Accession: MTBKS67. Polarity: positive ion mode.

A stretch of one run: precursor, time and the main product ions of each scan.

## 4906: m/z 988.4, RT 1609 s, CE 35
641.2 11.2 | 674.1 16.4 | 677.7 7.9 | 758.4 22.2 | 929.4 51.9 | 942.5 5.6 | 966.2 100.0

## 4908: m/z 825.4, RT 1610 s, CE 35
338.3 19.9 | 441.3 15.0 | 453.4 16.6 | 471.1 42.0 | 627.1 43.5 | 640.4 16.2 | 645.2 100.0 | 663.7 14.8 |
695.2 25.0 | 743.5 20.4 | 747.4 17.8 | 751.8 17.8 | 757.2 12.9 | 771.3 15.0 | 781.1 15.6 | 804.1 22.7 |
806.6 52.1 | 808.6 69.8

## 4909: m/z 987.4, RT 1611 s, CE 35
351.3 100.0 | 576.8 26.5 | 739.2 25.6 | 881.5 64.9 | 918.3 60.2 | 961.3 24.7 | 969.8 21.1

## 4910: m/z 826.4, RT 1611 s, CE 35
571.3 19.1 | 609.2 24.5 | 624.2 18.1 | 664.3 28.3 | 687.7 23.7 | 695.7 18.5 | 736.2 45.8 | 738.3 19.9 |
743.7 29.9 | 752.6 77.5 | 760.6 27.2 | 776.8 20.6 | 786.2 16.5 | 789.9 22.9 | 794.2 31.5 | 796.1 27.5 |
808.5 100.0 | 811.2 68.2

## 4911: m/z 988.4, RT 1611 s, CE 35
453.8 92.9 | 713.1 29.0 | 952.3 100.0 | 960.7 96.6 | 970.3 48.5

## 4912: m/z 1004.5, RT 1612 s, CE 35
376.9 9.5 | 471.3 11.1 | 575.6 40.1 | 685.4 45.4 | 730.8 100.0 | 745.2 23.8 | 760.9 99.8 | 767.5 28.5 |
846.5 32.4

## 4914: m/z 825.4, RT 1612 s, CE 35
451.6 21.6 | 584.5 17.7 | 641.4 24.4 | 645.3 23.6 | 671.7 43.0 | 699.2 23.8 | 743.4 31.9 | 750.8 21.6 |
753.7 100.0 | 763.9 24.5 | 767.7 63.8 | 775.5 31.9 | 783.1 58.7 | 789.4 14.7 | 793.2 37.4 | 800.4 65.8 |
806.8 20.4 | 813.4 28.3

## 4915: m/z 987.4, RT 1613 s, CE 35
340.3 16.1 | 439.9 18.1 | 920.2 85.0 | 954.4 43.8 | 959.7 43.8 | 962.2 12.8 | 967.5 100.0 | 970.7 8.3

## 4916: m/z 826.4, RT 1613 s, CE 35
472.1 14.4 | 480.3 15.1 | 541.1 12.1 | 645.0 11.0 | 650.4 12.0 | 664.3 28.3 | 669.9 12.0 | 687.9 46.5 |
696.0 61.5 | 731.1 16.4 | 738.4 31.6 | 743.5 21.1 | 752.6 100.0 | 783.2 59.2 | 785.3 38.5 | 793.5 15.5 |
794.5 34.8 | 808.3 71.7

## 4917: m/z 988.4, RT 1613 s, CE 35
471.2 29.1 | 643.1 17.9 | 679.4 6.3 | 753.5 45.7 | 825.4 10.1 | 859.5 7.0 | 889.7 17.5 | 932.7 29.7 |
934.7 40.4 | 966.0 100.0 | 970.6 19.6

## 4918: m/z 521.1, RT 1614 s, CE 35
345.1 100.0

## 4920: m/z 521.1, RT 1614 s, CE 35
345.1 100.0

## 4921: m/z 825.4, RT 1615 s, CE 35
422.0 31.4 | 441.1 14.9 | 448.1 22.2 | 478.3 23.5 | 489.0 18.3 | 618.9 12.7 | 627.2 88.0 | 630.1 18.4 |
649.2 38.1 | 653.7 18.7 | 742.8 23.4 | 751.3 14.9 | 766.2 14.6 | 790.8 28.0 | 795.5 51.7 | 797.7 14.8 |
807.1 41.8 | 810.5 100.0

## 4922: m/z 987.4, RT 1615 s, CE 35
417.3 16.4 | 437.1 7.9 | 490.1 23.5 | 535.0 3.9 | 550.1 15.8 | 634.0 11.5 | 648.4 19.4 | 692.2 17.3 |
807.5 12.3 | 818.8 27.6 | 859.4 4.2 | 890.6 11.1 | 918.9 25.9 | 970.6 100.0

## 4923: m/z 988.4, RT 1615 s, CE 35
310.4 32.8 | 453.5 19.5 | 464.2 11.6 | 538.1 9.1 | 717.7 15.7 | 748.0 48.8 | 771.0 100.0 | 838.5 86.9 |
904.4 37.4

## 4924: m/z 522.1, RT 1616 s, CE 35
345.1 54.2 | 346.1 100.0

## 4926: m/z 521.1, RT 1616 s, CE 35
345.0 100.0

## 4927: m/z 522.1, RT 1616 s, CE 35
345.1 42.0 | 346.1 100.0

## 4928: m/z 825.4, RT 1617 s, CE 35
441.5 54.3 | 474.2 11.8 | 557.0 11.5 | 573.6 16.7 | 627.1 22.1 | 645.3 19.8 | 680.7 47.8 | 703.7 68.6 |
748.6 18.3 | 749.3 20.7 | 750.9 15.6 | 751.6 22.1 | 756.1 100.0 | 779.4 33.6 | 793.0 43.2 | 800.6 31.7 |
807.0 24.0 | 809.5 37.1

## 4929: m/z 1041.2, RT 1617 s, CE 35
451.6 35.5 | 505.4 38.3 | 525.2 73.2 | 561.4 23.0 | 585.1 35.7 | 704.3 11.9 | 712.3 100.0 | 747.2 18.6 |
749.2 13.5 | 835.2 53.0 | 879.4 35.2 | 904.1 20.6 | 907.6 9.0 | 933.5 28.7 | 970.4 10.3 | 1015.5 9.0 |
1021.8 97.2

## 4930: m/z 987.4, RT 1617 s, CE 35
435.8 11.2 | 453.5 36.1 | 469.2 30.8 | 520.9 15.8 | 618.4 46.9 | 680.1 17.1 | 700.3 7.5 | 723.3 34.2 |
873.3 22.7 | 881.4 100.0 | 887.8 36.4 | 909.8 86.4 | 970.4 17.9

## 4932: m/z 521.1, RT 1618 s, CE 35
345.1 100.0

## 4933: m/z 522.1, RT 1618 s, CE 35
345.1 91.7 | 346.1 100.0

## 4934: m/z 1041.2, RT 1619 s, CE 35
361.0 26.1 | 615.7 29.3 | 705.1 8.4 | 718.8 9.2 | 861.6 44.7 | 864.1 17.3 | 927.4 27.3 | 1024.3 100.0

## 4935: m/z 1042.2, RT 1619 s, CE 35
359.6 13.4 | 391.3 13.7 | 408.3 13.7 | 580.7 24.0 | 657.4 19.5 | 662.6 6.4 | 673.6 19.8 | 690.0 23.8 |
702.0 18.9 | 864.9 20.3 | 869.1 41.3 | 880.4 34.4 | 955.3 9.7 | 957.5 22.3 | 983.1 46.4 | 1014.5 51.9 |
1016.8 100.0

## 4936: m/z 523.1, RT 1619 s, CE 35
345.1 61.8 | 346.1 100.0 | 347.1 85.7

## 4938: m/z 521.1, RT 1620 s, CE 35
345.1 100.0

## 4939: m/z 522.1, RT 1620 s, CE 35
345.2 100.0 | 346.1 99.2

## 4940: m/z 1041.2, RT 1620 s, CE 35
673.8 6.0 | 687.2 6.9 | 700.9 11.1 | 879.3 9.2 | 900.2 10.6 | 1013.0 100.0

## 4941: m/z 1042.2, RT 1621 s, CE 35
689.1 10.1 | 706.5 12.2 | 765.4 20.5 | 786.7 23.4 | 793.7 18.7 | 863.3 9.3 | 879.3 11.8 | 987.1 39.9 |
1009.6 36.1 | 1021.6 100.0 | 1024.3 17.7

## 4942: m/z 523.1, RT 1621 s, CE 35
345.1 49.0 | 346.1 41.1 | 347.1 100.0

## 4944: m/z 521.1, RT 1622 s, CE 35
345.0 100.0

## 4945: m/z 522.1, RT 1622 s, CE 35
345.1 42.1 | 346.1 100.0

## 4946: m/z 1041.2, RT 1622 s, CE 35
599.4 23.6 | 879.5 52.9 | 891.6 100.0 | 942.5 50.3

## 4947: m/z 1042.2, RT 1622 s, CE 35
446.4 23.7 | 524.6 45.9 | 706.4 37.4 | 746.5 46.1 | 918.2 43.1 | 933.7 100.0 | 946.0 74.2 | 951.7 28.0 |
979.4 31.9 | 986.6 35.6 | 1022.7 20.5

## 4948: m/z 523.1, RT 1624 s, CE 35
345.1 53.2 | 346.1 70.8 | 347.0 100.0

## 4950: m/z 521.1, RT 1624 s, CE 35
345.1 100.0

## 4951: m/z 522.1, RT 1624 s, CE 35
345.1 50.6 | 346.1 100.0

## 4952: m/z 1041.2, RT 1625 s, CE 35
344.3 27.4 | 404.0 40.0 | 416.1 100.0 | 434.9 47.7 | 734.1 46.9 | 757.4 82.9 | 775.3 22.0 | 879.0 77.3 |
996.8 51.1

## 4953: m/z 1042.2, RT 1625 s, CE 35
534.3 9.8 | 653.0 33.1 | 848.3 17.0 | 880.7 46.5 | 929.2 19.3 | 930.2 6.8 | 931.6 28.8 | 1009.4 22.9 |
1027.1 100.0

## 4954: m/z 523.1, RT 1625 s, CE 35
345.1 44.7 | 346.1 46.7 | 347.1 100.0

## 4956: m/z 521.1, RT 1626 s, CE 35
345.1 100.0

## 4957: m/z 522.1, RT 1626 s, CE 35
345.1 44.1 | 346.1 100.0

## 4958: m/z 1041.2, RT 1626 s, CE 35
536.8 24.2 | 619.2 16.0 | 659.0 100.0 | 673.5 15.1 | 687.1 36.0 | 827.3 60.2 | 878.0 69.7 | 879.5 28.3 |
881.1 35.1

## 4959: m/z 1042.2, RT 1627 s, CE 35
370.2 5.7 | 473.1 13.4 | 558.3 6.7 | 569.2 18.6 | 618.2 13.9 | 619.5 9.8 | 770.6 35.0 | 832.3 27.9 |
877.2 58.4 | 888.2 31.3 | 891.9 10.0 | 910.5 18.0 | 933.6 15.3 | 969.3 100.0 | 990.0 27.7 | 994.8 74.2 |
1014.2 24.5 | 1027.1 39.9

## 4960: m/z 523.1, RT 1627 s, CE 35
345.1 47.2 | 346.1 46.3 | 347.1 100.0

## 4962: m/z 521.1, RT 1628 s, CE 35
345.0 100.0

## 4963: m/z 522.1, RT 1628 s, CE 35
345.1 40.8 | 346.0 100.0

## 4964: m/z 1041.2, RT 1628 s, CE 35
360.3 45.8 | 417.1 18.6 | 521.0 91.6 | 599.4 100.0 | 619.2 63.0 | 701.2 80.1 | 759.1 51.6 | 861.4 22.3 |
916.2 36.8 | 920.4 22.3

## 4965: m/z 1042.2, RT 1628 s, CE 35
464.7 13.5 | 581.3 6.3 | 592.1 30.3 | 674.7 12.4 | 702.3 12.2 | 705.2 7.0 | 814.6 15.0 | 821.1 45.5 |
856.5 18.5 | 866.4 26.1 | 879.4 10.0 | 880.4 6.4 | 888.1 25.4 | 935.4 100.0 | 938.7 11.9 | 978.5 8.5 |
1008.3 32.7 | 1014.7 48.4

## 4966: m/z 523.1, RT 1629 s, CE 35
345.2 47.7 | 346.2 51.1 | 347.1 100.0

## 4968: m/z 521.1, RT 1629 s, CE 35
345.1 100.0

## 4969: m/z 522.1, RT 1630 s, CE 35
345.0 100.0 | 346.1 93.7

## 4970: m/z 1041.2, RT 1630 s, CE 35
495.0 50.1 | 565.6 51.5 | 700.8 66.2 | 705.2 100.0 | 732.6 23.7 | 801.6 23.0 | 833.2 48.5 | 879.4 21.6 |
910.7 80.5

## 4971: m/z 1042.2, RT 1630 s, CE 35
341.0 18.1 | 524.5 17.1 | 619.0 9.3 | 635.4 50.5 | 650.5 12.7 | 673.4 40.8 | 689.5 12.6 | 773.5 26.9 |
775.5 7.7 | 828.9 7.3 | 880.1 7.3 | 891.3 19.8 | 904.9 100.0 | 931.4 19.8 | 984.3 37.8 | 984.9 10.3 |
1024.5 32.0 | 1026.4 8.9

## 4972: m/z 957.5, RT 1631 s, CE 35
393.0 14.0 | 411.8 12.2 | 594.9 7.9 | 673.4 6.8 | 776.1 3.2 | 780.4 13.3 | 817.3 25.2 | 827.7 10.5 |
881.9 11.4 | 883.9 8.9 | 908.3 34.0 | 913.5 37.5 | 914.2 6.3 | 915.0 17.9 | 924.1 100.0

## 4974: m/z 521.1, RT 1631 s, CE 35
345.1 100.0

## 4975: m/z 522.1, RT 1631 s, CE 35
345.1 100.0 | 346.1 97.9

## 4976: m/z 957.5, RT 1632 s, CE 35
480.1 100.0

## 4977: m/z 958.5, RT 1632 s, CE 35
807.4 39.5 | 898.0 94.3 | 898.8 69.0 | 914.0 64.6 | 930.3 100.0

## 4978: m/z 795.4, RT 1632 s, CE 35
289.1 23.4 | 396.4 27.2 | 423.5 21.2 | 512.5 29.5 | 619.4 28.3 | 678.0 30.0 | 723.7 47.3 | 739.2 57.0 |
753.4 46.2 | 755.2 25.0 | 763.9 23.5 | 765.6 100.0 | 768.5 39.2 | 776.2 86.2 | 777.2 22.2 | 779.1 34.0 |
781.2 22.3 | 783.1 63.3

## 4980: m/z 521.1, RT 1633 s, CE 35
345.1 100.0

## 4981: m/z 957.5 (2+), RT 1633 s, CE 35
624.9 7.6 | 677.5 17.8 | 869.5 7.2 | 903.0 20.1 | 922.4 28.1 | 943.2 13.0 | 1084.1 19.9 | 1151.1 100.0 |
1153.7 8.3 | 1245.7 24.5

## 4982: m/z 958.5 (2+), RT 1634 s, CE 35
389.5 12.3 | 483.2 12.0 | 521.3 6.2 | 558.2 23.5 | 708.7 23.1 | 834.3 35.6 | 875.8 8.0 | 889.6 22.7 |
922.4 5.9 | 940.2 51.8 | 941.2 60.3 | 941.8 31.3 | 981.0 7.0 | 1041.2 54.4 | 1084.1 100.0 | 1125.1 8.9 |
1400.3 4.7 | 1676.3 59.2

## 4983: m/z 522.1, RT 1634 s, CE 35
345.1 100.0 | 346.1 69.1

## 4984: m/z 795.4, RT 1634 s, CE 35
265.0 16.5 | 413.5 16.6 | 451.2 18.0 | 487.5 16.6 | 491.9 21.9 | 498.2 23.1 | 619.2 16.9 | 620.4 92.4 |
627.3 90.7 | 644.8 13.4 | 645.9 14.4 | 736.7 17.9 | 751.0 100.0 | 757.2 16.5 | 764.3 50.5 | 776.5 61.5 |
778.7 82.7 | 781.1 71.1

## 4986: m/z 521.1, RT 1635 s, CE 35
345.1 100.0

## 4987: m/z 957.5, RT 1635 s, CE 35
358.2 26.6 | 440.4 3.2 | 456.7 21.2 | 571.1 9.9 | 634.1 28.3 | 731.6 4.3 | 812.0 10.6 | 832.4 85.1 |
883.7 100.0 | 907.3 36.8 | 909.3 4.7 | 913.2 13.0 | 915.6 30.8 | 925.6 48.7 | 939.4 22.1 | 940.4 20.6

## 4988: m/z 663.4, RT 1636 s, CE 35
285.1 24.5 | 405.1 26.2 | 409.7 19.5 | 413.4 68.6 | 425.2 16.7 | 450.8 19.0 | 469.2 43.3 | 486.9 100.0 |
502.7 29.8 | 550.7 41.9 | 599.5 18.4 | 619.1 24.3 | 624.2 33.0 | 626.6 46.4 | 630.1 42.5 | 631.4 30.7 |
645.2 95.1 | 649.8 32.8

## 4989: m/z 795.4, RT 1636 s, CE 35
403.1 10.3 | 597.3 14.0 | 621.7 24.5 | 669.4 33.7 | 700.6 36.4 | 706.8 32.1 | 708.1 17.8 | 718.6 16.0 |
740.9 40.8 | 753.2 67.9 | 755.4 20.2 | 757.7 26.8 | 766.1 22.6 | 774.9 20.3 | 776.1 100.0 | 777.4 96.0 |
779.5 32.4 | 783.0 35.3

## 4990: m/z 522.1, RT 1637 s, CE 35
345.2 71.5 | 346.1 100.0

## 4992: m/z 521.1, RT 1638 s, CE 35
345.1 100.0

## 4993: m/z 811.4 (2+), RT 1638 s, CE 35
666.2 16.6 | 680.3 63.8 | 681.5 3.7 | 723.0 18.5 | 727.7 4.0 | 728.4 4.2 | 736.7 100.0 | 737.4 41.3 |
788.6 25.9 | 793.5 11.2 | 995.6 3.9 | 1065.4 7.5 | 1066.5 8.9 | 1164.5 11.4 | 1165.5 22.7 | 1166.6 6.4 |
1221.5 3.8 | 1222.5 9.6

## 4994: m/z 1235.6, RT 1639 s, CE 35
966.5 41.7 | 973.0 22.0 | 1018.1 19.4 | 1137.1 64.8 | 1140.4 17.7 | 1183.5 26.5 | 1187.1 22.8 | 1188.1 40.3 |
1189.3 10.7 | 1191.8 23.9 | 1192.6 38.6 | 1195.3 75.7 | 1198.9 40.6 | 1203.2 32.0 | 1204.6 100.0 | 1205.2 37.3 |
1213.1 26.8 | 1215.6 18.3
